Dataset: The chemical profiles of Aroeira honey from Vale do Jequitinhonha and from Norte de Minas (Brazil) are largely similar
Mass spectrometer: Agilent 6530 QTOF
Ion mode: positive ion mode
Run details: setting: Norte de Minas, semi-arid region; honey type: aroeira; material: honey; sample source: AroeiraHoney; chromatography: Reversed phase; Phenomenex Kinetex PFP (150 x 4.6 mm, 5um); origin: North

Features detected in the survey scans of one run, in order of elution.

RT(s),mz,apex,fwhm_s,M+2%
202,100.076,1.1e3,2,-
202,398.203,4.8e3,4,-
202,437.127,3.6e3,2,-
202,114.055,3.2e3,3,-
202,192.066,3.1e3,2,-
202,200.128,3.0e3,3,-
202,182.082,2.9e3,2,-
202,130.086,2.9e3,3,-
202,476.139,2.4e3,3,-
202,142.050,2.4e3,3,-
202,491.139,2.3e3,3,-
202,344.136,2.1e3,2,-
202,317.085,2.1e3,12,-
202,180.068,2.0e3,2,-
202,130.122,2.0e3,2,-
202,342.156,1.8e3,2,-
202,509.149,1.8e3,4,-
202,380.191,1.7e3,3,-
202,319.099,1.6e3,2,-
202,318.154,1.5e3,5,-
202,154.050,1.5e3,3,-
202,126.054,1.4e3,4,-
202,149.060,1.4e3,3,-
202,143.019,1.4e3,12,-
202,305.082,1.3e3,3,-
202,168.068,1.2e3,2,-
202,272.148,1.2e3,3,-
202,228.080,1.1e3,4,-
202,212.926,1.1e3,4,-
203,275.075,4.2e3,4,-
203,296.075,4.1e3,2,-
203,331.098,3.8e3,3,-
203,361.110,3.5e3,5,-
203,317.087,3.3e3,4,-
203,158.118,2.4e3,3,-
203,303.105,2.1e3,3,-
203,378.175,1.9e3,3,-
203,317.119,1.5e3,4,-
203,286.091,1.5e3,6,-
203,510.112,1.5e3,2,-
203,358.149,1.4e3,4,-
203,474.165,1.4e3,3,-
203,164.072,1.3e3,4,-
203,107.050,1.3e3,9,-
203,210.077,1.2e3,7,-
203,290.160,2.8e3,3,-
203,398.158,2.6e3,3,-
203,231.086,1.6e3,4,-
203,123.045,1.1e3,8,-
204,158.154,2.1e3,4,-
204,152.071,1.8e3,6,-
204,102.129,1.7e3,4,-
204,135.045,1.1e3,8,-
204,216.977,1.3e3,6,-
204,441.802,1.1e3,22,-
205,240.123,3.4e3,4,-
205,275.109,1.4e3,5,-
205,141.000,1.1e3,6,-
206,234.148,1.5e3,5,-
206,441.298,1.4e3,13,-
206,159.022,1.1e3,5,-
206,134.061,1.9e3,5,-
206,176.081,1.1e3,7,-
207,204.056,1.6e3,20,-
207,297.243,1.5e3,6,-
207,146.081,1.2e3,6,-
207,149.059,1.2e3,4,-
207,244.940,1.9e3,5,-
208,142.947,1.1e3,9,-
209,110.070,1.2e3,9,-
210,186.971,1.3e3,7,-
210,104.008,1.4e3,6,-
210,180.975,1.2e3,11,-
211,122.097,2.9e3,4,-
211,297.240,2.0e3,8,-
211,109.944,1.9e3,6,-
211,201.007,1.0e3,6,-
212,122.966,1.7e3,9,-
212,303.145,1.1e3,7,-
213,140.957,1.8e3,46,-
213,109.102,1.2e3,15,-
213,234.149,1.2e3,5,-
213,130.993,1.2e3,17,-
213,111.044,1.8e3,9,-
213,116.930,1.1e3,6,-
214,133.065,1.1e3,11,-
214,219.048,1.1e3,13,-
216,129.055,1.1e3,8,-
217,325.272,1.2e3,16,-
217,109.944,1.9e3,2,-
218,122.054,1.4e3,19,-
218,125.927,1.4e3,3,-
218,122.096,2.1e3,3,-
218,216.123,1.8e3,32,-
218,441.300,1.3e3,6,-
218,250.087,1.1e3,10,-
219,274.095,1.4e3,10,-
219,141.958,1.2e3,6,-
219,127.073,1.4e3,6,-
220,315.158,2.1e3,7,-
